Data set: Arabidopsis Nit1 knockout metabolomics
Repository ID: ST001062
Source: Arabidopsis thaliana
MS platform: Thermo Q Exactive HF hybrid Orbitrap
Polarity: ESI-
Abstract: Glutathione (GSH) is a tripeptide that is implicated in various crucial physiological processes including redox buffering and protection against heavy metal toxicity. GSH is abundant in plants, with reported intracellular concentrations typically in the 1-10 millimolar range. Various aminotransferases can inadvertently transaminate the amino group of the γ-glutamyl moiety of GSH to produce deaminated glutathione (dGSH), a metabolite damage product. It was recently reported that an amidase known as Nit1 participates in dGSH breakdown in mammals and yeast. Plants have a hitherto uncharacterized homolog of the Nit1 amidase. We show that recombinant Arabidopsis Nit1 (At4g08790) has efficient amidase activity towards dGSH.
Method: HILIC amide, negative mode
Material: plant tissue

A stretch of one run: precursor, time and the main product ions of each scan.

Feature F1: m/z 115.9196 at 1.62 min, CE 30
1. 71.013  7
2. 72.016  35
3. 89.013  8
4. 115.920  100

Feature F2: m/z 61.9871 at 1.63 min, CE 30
1. 61.987  100

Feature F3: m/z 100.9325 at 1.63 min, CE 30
1. 59.012  1
2. 67.000  1
3. 73.028  1
4. 85.024  1
5. 100.932  100

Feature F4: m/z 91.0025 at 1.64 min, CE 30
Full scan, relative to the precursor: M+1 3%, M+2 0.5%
1. 50.851  92
2. 51.379  81
3. 74.687  100

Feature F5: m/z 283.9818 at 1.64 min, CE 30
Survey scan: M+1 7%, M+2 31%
1. 82.953  100

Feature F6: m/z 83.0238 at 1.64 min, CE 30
1. 66.958  100
2. 83.024  45

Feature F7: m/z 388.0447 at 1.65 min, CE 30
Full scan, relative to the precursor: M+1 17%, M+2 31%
1. 82.953  100

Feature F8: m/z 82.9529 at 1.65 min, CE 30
1. 66.958  7
2. 82.953  100

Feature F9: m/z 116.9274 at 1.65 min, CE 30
1. 59.012  1
2. 73.028  1
3. 99.925  17
4. 116.927  100

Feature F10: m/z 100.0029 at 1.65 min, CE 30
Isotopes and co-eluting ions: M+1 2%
1. 61.016  9
2. 70.081  8
3. 72.992  100

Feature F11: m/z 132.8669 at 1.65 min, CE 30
1. 132.836  1
2. 132.867  100
3. 132.891  1

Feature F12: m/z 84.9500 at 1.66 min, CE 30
1. 68.955  7
2. 84.950  100

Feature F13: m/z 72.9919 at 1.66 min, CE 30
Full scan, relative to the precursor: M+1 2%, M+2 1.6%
1. 61.201  7
2. 67.186  6
3. 72.992  100

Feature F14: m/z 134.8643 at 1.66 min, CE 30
1. 134.864  100
2. 134.893  5

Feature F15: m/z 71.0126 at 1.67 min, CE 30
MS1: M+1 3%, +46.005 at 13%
1. 50.222  2
2. 51.422  1
3. 53.002  2
4. 66.078  1
5. 71.013  100

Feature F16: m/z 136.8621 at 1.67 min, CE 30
1. 93.045  89
2. 136.862  100

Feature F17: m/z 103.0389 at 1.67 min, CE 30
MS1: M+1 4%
1. 73.028  100
2. 103.039  13

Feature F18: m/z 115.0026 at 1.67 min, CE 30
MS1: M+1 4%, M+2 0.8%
1. 71.013  100
2. 115.003  10

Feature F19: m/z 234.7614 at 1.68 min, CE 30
1. 93.045  13
2. 132.867  18
3. 134.864  100
4. 136.862  47
5. 137.035  5
6. 190.944  33
7. 234.761  31

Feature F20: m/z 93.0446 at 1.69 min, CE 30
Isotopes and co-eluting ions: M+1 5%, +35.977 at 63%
1. 57.032  1
2. 57.057  1
3. 66.034  6
4. 93.045  100

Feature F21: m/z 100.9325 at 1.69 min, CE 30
1. 59.013  1
2. 61.957  1
3. 73.028  3
4. 100.932  100

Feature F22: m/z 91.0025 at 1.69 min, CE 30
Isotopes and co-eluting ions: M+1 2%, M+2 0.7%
1. 50.826  100
2. 78.165  84
3. 80.585  91
4. 85.256  84

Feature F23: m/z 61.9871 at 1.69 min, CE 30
1. 61.987  100

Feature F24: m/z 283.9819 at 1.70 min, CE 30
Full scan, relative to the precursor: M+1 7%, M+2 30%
1. 82.953  100

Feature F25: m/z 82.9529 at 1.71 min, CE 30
1. 66.958  8
2. 82.953  100

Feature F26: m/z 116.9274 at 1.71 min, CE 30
1. 59.013  1
2. 71.012  1
3. 73.028  1
4. 99.925  15
5. 116.927  100

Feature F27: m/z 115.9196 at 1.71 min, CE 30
1. 71.012  15
2. 72.016  63
3. 99.925  12
4. 115.920  100

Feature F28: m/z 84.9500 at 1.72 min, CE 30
1. 52.960  1
2. 68.955  6
3. 84.950  100

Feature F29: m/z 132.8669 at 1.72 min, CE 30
1. 132.867  100
2. 132.899  5

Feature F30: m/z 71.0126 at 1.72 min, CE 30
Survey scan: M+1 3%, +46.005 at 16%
1. 58.973  2
2. 71.013  100

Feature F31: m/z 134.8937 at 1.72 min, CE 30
1. 99.924  1
2. 103.095  1
3. 134.894  100

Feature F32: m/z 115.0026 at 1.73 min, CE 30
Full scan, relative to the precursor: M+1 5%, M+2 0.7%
1. 71.013  100
2. 115.003  12

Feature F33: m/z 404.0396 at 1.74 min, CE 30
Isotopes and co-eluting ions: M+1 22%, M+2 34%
1. 82.953  100
2. 190.050  9

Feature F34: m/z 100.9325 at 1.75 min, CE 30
1. 58.088  1
2. 73.028  1
3. 84.873  1
4. 96.113  1
5. 100.932  100

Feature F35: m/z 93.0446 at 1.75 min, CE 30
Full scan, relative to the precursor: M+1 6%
1. 66.034  3
2. 80.928  2
3. 93.045  100

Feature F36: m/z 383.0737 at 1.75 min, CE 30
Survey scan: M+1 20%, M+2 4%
1. 61.987  100
2. 175.024  18
3. 184.040  12
4. 202.051  21
5. 260.056  26

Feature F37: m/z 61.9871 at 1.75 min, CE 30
1. 61.987  100

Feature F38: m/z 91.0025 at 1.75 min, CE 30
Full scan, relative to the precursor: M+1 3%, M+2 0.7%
1. 59.459  93
2. 62.766  100
3. 63.656  93

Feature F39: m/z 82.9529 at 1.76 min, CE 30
1. 66.958  7
2. 82.953  100

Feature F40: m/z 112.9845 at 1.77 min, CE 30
1. 68.964  43
2. 68.995  100
3. 80.855  44

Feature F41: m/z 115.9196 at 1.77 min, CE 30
1. 63.047  10
2. 71.012  11
3. 72.016  66
4. 89.013  13
5. 99.924  18
6. 115.919  100

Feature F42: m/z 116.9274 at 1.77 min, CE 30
1. 99.925  17
2. 116.927  100

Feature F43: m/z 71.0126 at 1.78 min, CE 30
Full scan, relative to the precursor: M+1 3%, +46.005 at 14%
1. 53.683  2
2. 54.616  2
3. 71.013  100

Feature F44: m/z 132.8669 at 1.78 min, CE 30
1. 83.993  1
2. 120.976  1
3. 132.867  100

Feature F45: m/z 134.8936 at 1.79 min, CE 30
1. 99.925  1
2. 134.894  100

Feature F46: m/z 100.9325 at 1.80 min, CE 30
1. 50.046  1
2. 100.932  100

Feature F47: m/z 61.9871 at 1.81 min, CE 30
1. 61.987  100

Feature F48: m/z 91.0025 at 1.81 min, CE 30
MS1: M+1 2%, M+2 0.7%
1. 59.361  100
2. 70.525  99

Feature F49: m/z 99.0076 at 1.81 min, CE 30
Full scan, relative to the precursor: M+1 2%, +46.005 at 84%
1. 71.013  100
2. 99.008  35

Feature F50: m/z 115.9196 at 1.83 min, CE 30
1. 72.016  46
2. 99.924  13
3. 115.920  100

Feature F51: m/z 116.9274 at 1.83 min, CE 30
1. 73.028  1
2. 99.925  15
3. 116.927  100

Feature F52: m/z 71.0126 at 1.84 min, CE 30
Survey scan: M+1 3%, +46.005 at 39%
1. 51.335  3
2. 53.002  5
3. 53.772  3
4. 57.410  3
5. 68.337  3
6. 71.013  100

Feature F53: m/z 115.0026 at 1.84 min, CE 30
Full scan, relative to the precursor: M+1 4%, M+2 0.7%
1. 71.013  100
2. 115.003  52

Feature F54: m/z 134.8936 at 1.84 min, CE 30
1. 99.925  1
2. 134.894  100

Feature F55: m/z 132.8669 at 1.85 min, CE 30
1. 132.867  100
2. 132.899  7

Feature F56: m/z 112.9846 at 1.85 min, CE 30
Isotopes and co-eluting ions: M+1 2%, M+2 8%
1. 68.995  100
2. 72.991  62
3. 80.893  54

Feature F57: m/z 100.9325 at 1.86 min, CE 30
1. 81.870  1
2. 100.932  100

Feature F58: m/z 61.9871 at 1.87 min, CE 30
1. 61.987  100

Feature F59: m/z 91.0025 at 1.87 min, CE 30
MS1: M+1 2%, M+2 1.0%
1. 63.302  100
2. 82.013  99

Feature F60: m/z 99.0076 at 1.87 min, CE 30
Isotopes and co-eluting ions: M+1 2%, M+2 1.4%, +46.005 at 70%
1. 71.013  100
2. 99.007  16

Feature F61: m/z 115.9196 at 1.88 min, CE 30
1. 60.049  8
2. 99.925  15
3. 115.920  100

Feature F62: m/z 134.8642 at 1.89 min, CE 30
1. 134.864  100
2. 134.894  62
3. 134.919  1

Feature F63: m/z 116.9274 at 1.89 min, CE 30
1. 73.028  1
2. 99.925  17
3. 116.928  100

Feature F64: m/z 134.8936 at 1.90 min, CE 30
1. 56.907  1
2. 99.924  1
3. 134.894  100

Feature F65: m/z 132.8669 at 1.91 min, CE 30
1. 132.867  100
2. 132.898  5

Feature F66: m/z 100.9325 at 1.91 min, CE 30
1. 99.925  45
2. 100.932  100

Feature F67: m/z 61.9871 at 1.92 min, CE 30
1. 61.987  100

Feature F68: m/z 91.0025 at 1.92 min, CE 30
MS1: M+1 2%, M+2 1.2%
1. 62.877  99
2. 67.074  100

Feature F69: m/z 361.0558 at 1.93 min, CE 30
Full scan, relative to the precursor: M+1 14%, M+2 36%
1. 50.064  9
2. 57.924  8
3. 74.990  35
4. 163.025  100
5. 214.784  51
6. 215.168  8
7. 283.098  9

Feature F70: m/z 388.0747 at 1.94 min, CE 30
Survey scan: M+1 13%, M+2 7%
1. 61.987  100

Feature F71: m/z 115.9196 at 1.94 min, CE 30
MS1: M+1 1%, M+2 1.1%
1. 89.013  8
2. 99.924  10
3. 115.920  100

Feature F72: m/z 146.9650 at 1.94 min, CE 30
1. 55.018  4
2. 61.987  100

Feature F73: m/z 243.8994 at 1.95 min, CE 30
1. 61.987  100
2. 197.906  45
3. 243.900  46

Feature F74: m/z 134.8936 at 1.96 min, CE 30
1. 99.925  1
2. 134.894  100

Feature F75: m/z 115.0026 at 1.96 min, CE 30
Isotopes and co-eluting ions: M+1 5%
1. 71.012  100
2. 86.990  12
3. 97.930  11
4. 115.002  64

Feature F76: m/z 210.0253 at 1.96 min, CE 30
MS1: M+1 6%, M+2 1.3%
1. 61.987  100

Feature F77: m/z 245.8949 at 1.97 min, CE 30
1. 61.987  100
2. 199.901  43
3. 245.895  47

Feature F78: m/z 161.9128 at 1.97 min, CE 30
1. 61.987  10
2. 115.920  100
3. 161.913  28

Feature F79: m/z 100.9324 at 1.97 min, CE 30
1. 60.900  1
2. 77.054  1
3. 100.932  100

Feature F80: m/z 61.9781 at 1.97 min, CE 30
1. 61.987  100

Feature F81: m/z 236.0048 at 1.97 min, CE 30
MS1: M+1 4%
1. 61.987  100

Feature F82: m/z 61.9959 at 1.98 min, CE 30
1. 61.987  100

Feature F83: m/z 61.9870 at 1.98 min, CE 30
1. 61.987  100

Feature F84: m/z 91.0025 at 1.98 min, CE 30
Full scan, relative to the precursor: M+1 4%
1. 51.164  83
2. 61.431  100

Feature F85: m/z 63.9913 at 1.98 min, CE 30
1. 63.991  100

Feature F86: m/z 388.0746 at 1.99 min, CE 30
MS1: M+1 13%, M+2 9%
1. 61.987  100

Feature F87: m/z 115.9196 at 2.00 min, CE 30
1. 99.925  16
2. 111.860  1
3. 115.920  100

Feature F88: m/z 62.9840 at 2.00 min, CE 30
1. 62.984  100
2. 62.991  32

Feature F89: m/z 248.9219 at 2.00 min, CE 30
1. 61.987  100
2. 99.925  7
3. 186.905  26

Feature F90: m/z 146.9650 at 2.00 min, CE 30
1. 61.987  100

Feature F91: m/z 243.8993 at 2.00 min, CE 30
1. 61.987  100
2. 197.906  42
3. 243.899  44
